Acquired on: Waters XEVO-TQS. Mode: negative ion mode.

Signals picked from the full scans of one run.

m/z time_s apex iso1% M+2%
633.820 279 6.2e7 - -
551.952 279 6.1e7 - -
633.756 279 6.0e7 - -
469.569 279 6.0e7 - -
634.012 279 6.0e7 - -
551.760 279 5.9e7 - -
551.888 279 5.9e7 - -
386.288 279 5.9e7 - -
387.888 279 5.9e7 - -
552.016 279 5.8e7 - -
550.224 279 5.8e7 - -
634.076 279 5.7e7 - -
387.824 279 5.7e7 - -
797.487 279 5.7e7 - -
716.070 279 5.6e7 - -
469.697 279 5.5e7 - -
797.551 279 5.5e7 - -
387.952 279 5.5e7 - -
388.016 279 5.4e7 - -
469.633 279 5.4e7 - -
387.632 279 5.3e7 - -
716.198 279 5.3e7 - -
552.080 279 5.2e7 - -
470.017 279 5.1e7 - -
797.615 279 5.1e7 - -
469.761 279 5.1e7 - -
552.144 279 5.1e7 - -
634.140 279 5.0e7 - -
387.696 279 5.0e7 - -
388.144 279 4.9e7 - -
387.760 279 4.8e7 - -
469.953 279 4.8e7 - -
222.980 279 4.8e7 - -
797.679 279 4.8e7 - -
305.436 279 4.8e7 - -
470.145 279 4.7e7 - -
469.825 279 4.7e7 - -
469.889 279 4.6e7 - -
222.916 279 4.6e7 - -
222.852 279 4.6e7 - -
716.134 279 4.6e7 - -
797.935 279 4.6e7 - -
714.150 279 4.5e7 - -
223.044 279 4.5e7 - -
797.807 279 4.4e7 - -
223.108 279 4.4e7 - -
388.080 279 4.4e7 - -
222.788 279 4.1e7 - -
223.172 279 4.1e7 - -
634.204 279 4.0e7 - -
222.724 279 3.9e7 - -
388.208 279 3.8e7 - -
552.208 279 3.8e7 - -
797.999 279 3.7e7 - -
470.209 279 3.5e7 - -
716.326 279 3.5e7 - -
634.268 279 3.5e7 - -
798.063 279 3.4e7 - -
552.272 279 3.4e7 - -
222.660 279 3.3e7 - -
798.127 279 3.3e7 - -
468.225 279 3.2e7 - -
388.272 279 3.1e7 - -
634.332 279 3.1e7 - -
222.596 279 3.1e7 - -
223.301 279 3.0e7 - -
470.273 279 3.0e7 - -
305.500 279 2.9e7 - -
632.156 279 2.9e7 - -
222.532 279 2.8e7 - -
716.390 279 2.8e7 - -
552.336 279 2.8e7 - -
470.337 279 2.6e7 - -
798.191 279 2.4e7 - -
798.255 279 2.3e7 - -
305.564 279 2.2e7 - -
716.966 279 2.2e7 - -
305.820 279 2.2e7 - -
552.400 279 2.2e7 - -
634.460 279 2.1e7 - -
552.464 279 2.1e7 - -
552.720 279 2.1e7 - -
716.838 279 2.1e7 - -
305.628 279 2.0e7 - -
306.076 279 2.0e7 - -
306.012 279 2.0e7 - -
552.528 279 2.0e7 - -
552.592 279 2.0e7 - -
305.756 279 1.9e7 - -
306.204 279 1.9e7 - -
305.948 279 1.9e7 - -
798.447 279 1.9e7 - -
634.524 279 1.9e7 - -
470.401 279 1.9e7 - -
306.140 279 1.8e7 - -
552.912 279 1.8e7 - -
305.692 279 1.8e7 - -
634.780 279 1.8e7 - -
470.465 279 1.8e7 - -
552.848 279 1.8e7 - -
634.908 279 1.7e7 - -
634.588 279 1.7e7 - -
552.656 279 1.7e7 - -
223.365 279 1.7e7 - -
634.844 279 1.6e7 - -
470.529 279 1.6e7 - -
552.784 279 1.6e7 - -
552.976 279 1.5e7 - -
635.100 279 1.5e7 - -
388.848 279 1.5e7 - -
798.575 279 1.5e7 - -
306.268 279 1.4e7 - -
798.703 279 1.4e7 - -
388.784 279 1.4e7 - -
141.225 282 1.3e8 - -
304.412 282 1.1e8 - -
797.359 282 8.2e7 - -
797.423 282 6.4e7 - -
304.348 282 6.3e7 - -
797.743 282 5.2e7 - -
797.871 282 5.1e7 - -
470.081 282 5.0e7 - -
796.143 282 4.9e7 - -
716.262 282 4.6e7 - -
388.336 282 2.8e7 - -
716.454 282 2.2e7 - -
716.582 282 2.2e7 - -
716.774 282 2.2e7 - -
388.400 282 2.2e7 - -
305.884 282 2.0e7 - -
222.468 282 1.9e7 - -
796.079 282 1.9e7 - -
388.464 282 1.6e7 - -
820.785 285 1.6e7 - -
738.857 287 1.8e7 - -
738.665 287 1.6e7 - -
820.721 287 1.5e7 - -
820.977 287 1.4e7 - -
820.657 287 1.4e7 - -
820.849 287 1.4e7 - -
738.601 287 1.4e7 - -
738.793 287 1.4e7 - -
203.390 306 1.4e7 - -
203.966 308 2.1e7 - -
203.646 308 2.0e7 - -
206.015 308 1.7e7 - -
206.079 308 1.6e7 - -
204.030 311 1.8e7 - -
216.771 314 1.6e7 - -
117.025 316 1.4e7 - -
216.963 322 1.5e7 - -
216.899 322 1.5e7 - -
205.695 340 2.0e7 - -
116.897 356 1.5e7 - -
205.759 374 2.3e7 - -
205.823 374 2.2e7 - -
203.902 374 2.1e7 - -
203.582 374 1.8e7 - -
204.095 374 1.6e7 - -
205.503 374 1.5e7 - -
203.838 377 2.0e7 - -
205.631 377 1.7e7 - -
203.454 377 1.7e7 - -
205.567 377 1.7e7 - -
205.951 377 1.6e7 - -
203.774 382 2.4e7 - -
203.710 382 2.1e7 - -
203.518 382 1.7e7 - -
205.887 385 2.0e7 - -
253.390 393 1.4e7 - -
115.168 395 9.7e7 - -
114.784 395 9.5e7 - -
114.592 395 6.8e7 - -
252.685 395 5.5e7 - -
252.621 395 5.2e7 - -
115.296 395 4.7e7 - -
253.069 395 4.6e7 - -
253.197 395 4.1e7 - -
253.261 395 3.3e7 - -
253.326 395 2.5e7 - -
115.360 395 2.4e7 - -
71.055 395 2.2e7 - -
70.863 395 2.1e7 - -
70.991 395 2.0e7 - -
70.671 395 2.0e7 - -
114.400 395 1.8e7 - -
70.607 395 1.5e7 - -
115.040 406 1.1e8 - -
114.976 406 1.1e8 - -
115.104 406 1.0e8 - -
114.848 406 9.8e7 - -
114.912 406 9.8e7 - -
114.720 406 9.0e7 - -
115.232 406 8.4e7 - -
114.656 406 8.1e7 - -
252.877 406 6.4e7 - -
252.813 406 6.2e7 - -
253.005 406 6.0e7 - -
252.941 406 5.7e7 - -
114.528 406 5.6e7 - -
